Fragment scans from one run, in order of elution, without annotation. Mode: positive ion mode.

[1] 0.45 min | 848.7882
productMz = [112.8958,136.9381,218.9433,276.8996,292.8745,308.8524,316.9206,332.8858,332.8935,390.8549,398.9196,456.8863,472.8548,488.8350,496.9016,554.6923,554.8531,570.8323,578.9019,586.8077,594.8803,652.8318,668.7916,668.8223,676.9014,750.8074,750.8320,848.7812]
rel = [5,5,8,8,50,16,22,5,7,14,8,9,38,21,11,6,31,53,7,6,6,32,19,8,5,34,12,100]

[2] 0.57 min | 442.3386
productMz = [59.0509,117.0909,175.1320,233.1761,291.2184,349.2689,405.9675,407.2865,425.3101,442.3377]
rel = [13,13,16,11,7,3,4,7,100,76]

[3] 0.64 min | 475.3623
productMz = [59.0622,100.1121,302.1857,376.2604,415.2084,475.3646]
rel = [6,9,3,85,3,100]

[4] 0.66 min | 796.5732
productMz = [376.2607,387.1813,409.1632,410.1637,421.3180,796.5682]
rel = [35,5,4,4,100,11]

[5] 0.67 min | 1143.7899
productMz = [376.2604,393.2869,751.5145,768.5397,1143.7937]
rel = [57,100,29,87,17]

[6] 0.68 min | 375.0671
productMz = [59.0625,81.0720,93.0728,107.0799,107.0959,147.1206,149.1312,187.1466,191.1388,202.0542,215.1743,216.9499,221.1526,232.9857,256.9621,256.9816,301.0481,302.0787,314.9851,315.2343,332.9971,339.2821,357.2788,358.0145]
rel = [8,3,4,3,3,4,4,10,3,5,6,6,6,4,25,4,9,6,41,6,8,5,100,5]

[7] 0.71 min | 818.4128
productMz = [119.0855,267.1235,281.1365,387.1828,404.2096,414.2145,415.2101,432.2380,818.4193]
rel = [11,3,7,22,15,5,100,50,21]

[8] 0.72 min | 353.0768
productMz = [135.0062,146.8729,232.9810,232.9906,250.9890,293.0064,293.0294,353.0781]
rel = [3,1,10,4,8,13,3,100]

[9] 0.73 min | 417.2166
productMz = [91.0547,92.0682,107.0869,108.0917,117.0694,119.0849,120.0901,121.0909,121.0995,129.0574,133.0602,134.0682,135.0822,136.0853,146.0564,203.2401,357.2022,417.2180]
rel = [1,2,1,1,1,25,20,6,1,1,1,1,3,3,1,1,1,100]

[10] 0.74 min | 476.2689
productMz = [59.0642,100.1149,101.1150,119.0816,194.1156,238.1209,281.2529,294.1909,303.1895,376.2599,377.2607,377.2844,459.2381,459.2714,459.3568,476.2735]
rel = [7,10,5,4,8,7,14,9,8,44,100,16,5,5,4,71]

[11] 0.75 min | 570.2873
productMz = [116.9682,156.1190,195.0347,371.2225,376.2628,535.3945,570.2887]
rel = [12,4,95,4,4,5,100]

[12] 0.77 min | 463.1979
productMz = [59.0626,88.0759,120.0889,147.0578,194.1215,195.0381,225.1516,313.2149,329.2509,349.2480,362.9284,376.2608,391.3022,403.2149,407.1068,409.3104,418.2220,427.3245,430.0734,445.3280,446.1202,446.2028,463.1978]
rel = [37,9,3,3,10,4,2,3,7,10,4,71,7,3,12,4,3,7,10,8,9,8,100]

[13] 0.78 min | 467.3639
productMz = [59.0652,135.1171,184.0720,291.2277,305.2484,338.0272,369.0045,385.2024,386.3056,394.0935,406.9616,407.1524,407.1709,407.2279,409.1717,409.3553,413.3372,414.3091,431.3564,432.3036,432.3246,449.2246,449.3159,449.3622,450.1483,450.2513,450.3213,467.3655]
rel = [21,15,16,11,10,13,11,14,14,40,11,9,32,18,14,15,25,30,42,15,27,16,31,53,29,19,12,100]

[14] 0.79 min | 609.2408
productMz = [116.9692,195.0362,415.2204,549.1690,609.2404]
rel = [6,100,6,3,45]

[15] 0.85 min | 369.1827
productMz = [83.0512,175.0148,257.0611,309.1755,313.1202,327.0817,369.1848]
rel = [12,10,11,4,100,4,59]

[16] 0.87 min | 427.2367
productMz = [59.0622,232.9953,323.0296,344.9799,363.3310,366.9976,390.9806,391.3261,409.3235,410.2139,427.2365]
rel = [34,2,1,1,3,1,3,4,2,2,100]

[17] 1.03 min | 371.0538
productMz = [59.0629,59.0714,85.0297,116.9667,175.0112,175.0199,195.0377,268.2607,280.1002,292.9992,315.1360,341.1781,353.0457,371.0530]
rel = [54,12,6,7,30,8,55,66,5,11,100,6,23,59]

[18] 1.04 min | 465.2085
productMz = [59.0633,159.1122,279.2434,383.3252,387.3312,429.3421,447.3489,447.3763,465.2154]
rel = [42,12,15,48,6,57,100,19,84]

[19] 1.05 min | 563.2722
productMz = [59.0618,195.0341,503.3096,521.3193,527.0419,563.2724]
rel = [17,1,9,4,2,100]

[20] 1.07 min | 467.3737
productMz = [141.1288,175.1469,189.1152,259.1993,272.2568,273.2603,277.2161,279.2310,291.2361,319.2364,395.3313,403.3477,403.3649,407.2485,413.3363,431.3490,449.3572,449.3801,467.3679]
rel = [6,7,7,3,22,59,8,16,4,6,10,23,7,3,34,85,19,17,100]

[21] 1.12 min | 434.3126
productMz = [59.0620,105.0677,119.0847,314.9916,363.3003,376.2644,399.2762,399.2943,416.3604,417.3242,434.3151]
rel = [18,1,4,6,4,4,4,4,13,1,100]

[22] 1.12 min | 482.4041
productMz = [89.0618,133.0880,135.1176,149.0944,173.1253,177.1040,184.0729,187.1484,189.1258,195.0426,205.1557,279.2316,283.1752,299.0706,319.2339,387.3332,393.3195,401.3430,411.3130,411.3439,419.3434,429.3373,447.3429,447.3694,465.3320,465.3568,465.4061,482.4008]
rel = [14,20,4,5,10,7,8,3,5,9,5,20,39,4,6,13,7,22,15,5,3,44,88,8,5,68,8,100]

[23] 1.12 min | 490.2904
productMz = [104.1071,184.0768,285.2363,431.2170,490.2868]
rel = [12,6,2,45,100]

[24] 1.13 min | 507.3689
productMz = [89.0638,105.1154,133.0846,177.1115,184.0706,195.0354,221.1403,227.1244,265.1614,383.9757,406.2403,414.7611,446.9505]
rel = [17,11,41,18,24,76,11,32,17,28,14,100,15]

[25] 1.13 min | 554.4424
productMz = [95.0854,137.1380,223.1651,251.2070,279.2210,279.2324,355.2470,367.2537,371.2816,373.2801,373.3299,379.2862,389.3417,391.2783,391.3611,403.3428,419.3174,425.1085,447.3653,455.3844,465.3734,481.1736,483.3754,483.3863,501.3953,519.4023,537.4161,554.4351]
rel = [5,5,14,6,6,8,12,5,5,11,7,15,8,6,7,9,7,9,7,6,11,18,7,12,51,100,70,34]

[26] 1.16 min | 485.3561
productMz = [89.0609,133.0830,141.1217,177.1117,205.1550,221.1375,261.2192,264.2377,265.1681,274.2438,291.2444,318.2512,384.2213,384.2400,392.7462,396.3398,403.3503,404.3633,414.3435,421.3511,422.3642,432.3532,440.9862,450.3655,450.3879,468.3756,483.8491,485.3537]
rel = [5,8,7,25,4,4,4,7,16,6,5,6,6,12,53,7,15,28,36,5,13,56,7,45,17,90,4,100]

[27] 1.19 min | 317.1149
productMz = [59.0647,98.9751,196.9184,256.9534,256.9679,257.9686,264.2301,274.9845,281.2628,282.2495,317.1118]
rel = [6,6,4,7,21,6,3,6,2,6,100]

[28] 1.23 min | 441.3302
productMz = [57.0721,59.0623,71.0876,85.1025,89.0639,121.1054,133.0859,137.1349,149.1384,155.1009,161.1291,177.1203,265.1627,340.2116,348.7225,377.3311,387.3235,397.2513,405.3343,410.2334,423.3414,441.3328]
rel = [7,12,4,7,16,3,25,7,5,8,14,8,4,68,66,17,11,8,23,3,25,100]

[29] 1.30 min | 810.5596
productMz = [557.1667,616.1758,793.5271,810.5541]
rel = [2,68,9,100]

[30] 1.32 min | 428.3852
productMz = [59.0615,100.1143,145.0936,375.2921,411.3033,428.3824]
rel = [50,5,3,20,16,100]

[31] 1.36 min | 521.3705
productMz = [86.0971,104.1077,105.1105,124.9998,184.0734,185.0762,338.2758,503.3331,519.6774]
rel = [5,20,5,7,100,29,3,42,4]

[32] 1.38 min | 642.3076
productMz = [104.1086,343.1927,371.0609,477.1724,479.1863,521.2164,521.3398,523.2100,526.2601,542.3376,580.2682,582.2835,589.4324,607.4857,640.2758,640.3097,642.3077]
rel = [4,14,2,2,8,2,2,4,4,2,2,39,2,2,2,2,100]

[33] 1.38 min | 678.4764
productMz = [89.0617,121.0659,133.0855,165.0924,175.1008,177.1145,247.2042,291.2325,335.2541,353.2143,535.3113,558.2811,566.3543,618.1949,618.3094,619.2877,619.3369,661.4514,678.4745]
rel = [1,1,2,1,1,1,2,4,1,1,1,1,1,1,14,1,1,13,100]

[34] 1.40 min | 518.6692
productMz = [104.1076,136.9319,184.0735,227.1276,258.1013,319.1891,455.1799,455.2098,456.1958,459.2353,473.1987,487.7603,496.7738,500.3058,500.3426,500.3979]
rel = [21,7,100,7,7,19,52,10,10,26,92,20,14,21,10,7]

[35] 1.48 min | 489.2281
productMz = [59.0636,105.0707,195.0389,237.0792,249.1056,409.1737,429.0098,489.2324]
rel = [25,11,4,7,14,18,21,100]

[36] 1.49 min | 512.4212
productMz = [89.0609,133.0841,177.1117,239.1469,283.1744,318.1805,327.2008,367.3580,371.2967,395.3560,431.3855,441.3702,459.3789,477.3932,495.4001,512.4160]
rel = [7,10,6,1,3,2,42,3,2,2,6,10,9,22,30,100]

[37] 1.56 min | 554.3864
productMz = [184.0730,478.3328,496.3379,519.4020,554.3928]
rel = [50,4,100,4,15]

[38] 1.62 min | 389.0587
productMz = [116.9680,134.9774,195.0360,371.0542]
rel = [26,3,100,20]

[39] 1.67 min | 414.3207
productMz = [71.0879,89.0606,121.0648,133.0850,165.0890,177.1124,209.1152,247.2020,271.1541,291.2347,293.1790,294.1819,312.1943,351.3126,379.3179,397.2930]
rel = [4,5,17,4,15,3,8,6,98,4,7,14,6,4,5,100]

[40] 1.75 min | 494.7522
productMz = [104.1072,165.0274,184.0716,228.9992,283.2670,300.2910,431.3432,435.1713,458.3613,464.2677,476.3958,477.3682,478.3323]
rel = [6,6,28,14,18,100,8,51,20,9,6,9,27]

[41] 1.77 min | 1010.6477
productMz = [104.1071,459.2429,478.3277,485.2480,496.3216,496.3344,496.3456,497.3376,518.2974,518.3210,519.3171,519.3414,522.3434,534.2928,544.3440,762.9797,926.4939,926.5340,1010.6464]
rel = [1,4,1,1,1,1,1,1,1,20,1,1,2,3,1,5,2,2,100]

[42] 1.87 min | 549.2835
productMz = [59.0628,162.9552,184.0737,185.0784,195.0423,229.0051,355.2778,435.1548,435.1797,490.2508,491.2356,491.2511,493.2130,504.3400,531.3729,531.4608,549.2863]
rel = [16,1,10,3,1,1,2,2,4,1,1,1,1,1,1,3,100]

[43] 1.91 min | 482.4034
productMz = [89.0613,133.0861,177.1119,195.1224,283.1753,310.3034,339.2932,340.2958,341.2960,429.3360,447.3458,464.3051,465.3792,482.4033]
rel = [7,9,5,2,36,3,4,4,19,3,2,8,68,100]

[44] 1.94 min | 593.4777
productMz = [195.0372,277.2262,278.2191,279.2303,280.2332,281.2373,295.2244,373.3484,389.3346,399.2368,399.3097,403.3540,435.3407,445.3353,445.3803,447.3469,461.3666,462.3677,521.4324,533.3411,535.3589,539.4442,540.4573,557.4570,558.4584,575.4656,576.4578,593.4729]
rel = [8,4,5,18,10,4,3,5,10,3,6,12,13,4,3,5,15,4,5,16,4,8,6,61,50,100,6,97]

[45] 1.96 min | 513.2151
productMz = [148.8891,184.0740,232.9843,250.9878,319.1949,457.1526,496.4048,513.2205]
rel = [3,3,12,5,15,96,3,100]

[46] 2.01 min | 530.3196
productMz = [119.0828,315.2685,358.3103,389.3067,469.2737,512.3167,530.3242]
rel = [1,1,3,27,1,14,100]

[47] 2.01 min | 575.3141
productMz = [59.0628,95.0844,185.1198,195.0314,201.1588,277.2203,279.2360,293.2484,305.2499,319.1962,373.3457,389.3368,401.3503,445.3412,461.3681,513.2116,515.2274,515.2567,517.2615,517.3893,521.4307,521.4485,539.4380,543.4105,557.3867,557.4575,573.4963,575.3125]
rel = [11,1,1,1,1,1,2,1,1,1,1,1,1,1,2,1,2,1,1,1,1,1,4,1,1,10,1,100]

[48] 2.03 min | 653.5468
productMz = [59.0628,105.1108,217.0101,217.0225,301.2745,373.0185,373.2134,377.3158,459.2291,459.2517,459.3289,459.3441,515.4025,533.3580,549.2999,579.4119,591.2791,593.3950,617.3085,635.4648,651.4268,653.5447]
rel = [10,1,1,1,1,1,1,1,2,2,2,4,4,1,1,2,1,1,1,8,1,100]

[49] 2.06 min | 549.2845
productMz = [59.0632,86.0986,104.1074,105.1103,125.0007,166.0651,184.0725,185.0784,195.0344,196.0393,229.0029,366.3060,435.1690,489.2372,490.2429,491.2274,493.2215,493.2944,531.3615,531.4332,547.5975,547.6298]
rel = [62,5,28,9,7,4,100,22,12,4,6,7,12,11,41,7,4,4,54,6,4,10]

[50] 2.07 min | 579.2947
productMz = [59.0628,184.0741,195.0386,259.0130,281.1430,355.2069,385.1429,419.3576,439.2832,441.3488,465.1795,465.2020,476.1967,480.3360,511.3521,519.2568,519.3541,521.2371,521.3370,523.2295,543.4776,544.4429,561.4801,579.2941]
rel = [12,2,2,1,1,1,1,1,1,3,7,1,1,1,1,3,1,1,3,1,2,1,4,100]

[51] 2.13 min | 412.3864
productMz = [59.0627,100.1127,123.1163,149.0210,193.1578,217.0162,217.0280,218.0144,218.0237,232.9851,250.9943,293.0028,395.2422,395.2913,412.3889]
rel = [74,10,2,4,3,5,7,3,13,12,8,11,4,3,100]

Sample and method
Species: Homo sapiens
Study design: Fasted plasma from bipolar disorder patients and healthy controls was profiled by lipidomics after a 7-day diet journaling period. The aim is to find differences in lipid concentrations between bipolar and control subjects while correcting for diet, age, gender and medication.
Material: fasted plasma
Clinical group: bipolar disorder (type I)
Method: positive mode QTOF
Dataset: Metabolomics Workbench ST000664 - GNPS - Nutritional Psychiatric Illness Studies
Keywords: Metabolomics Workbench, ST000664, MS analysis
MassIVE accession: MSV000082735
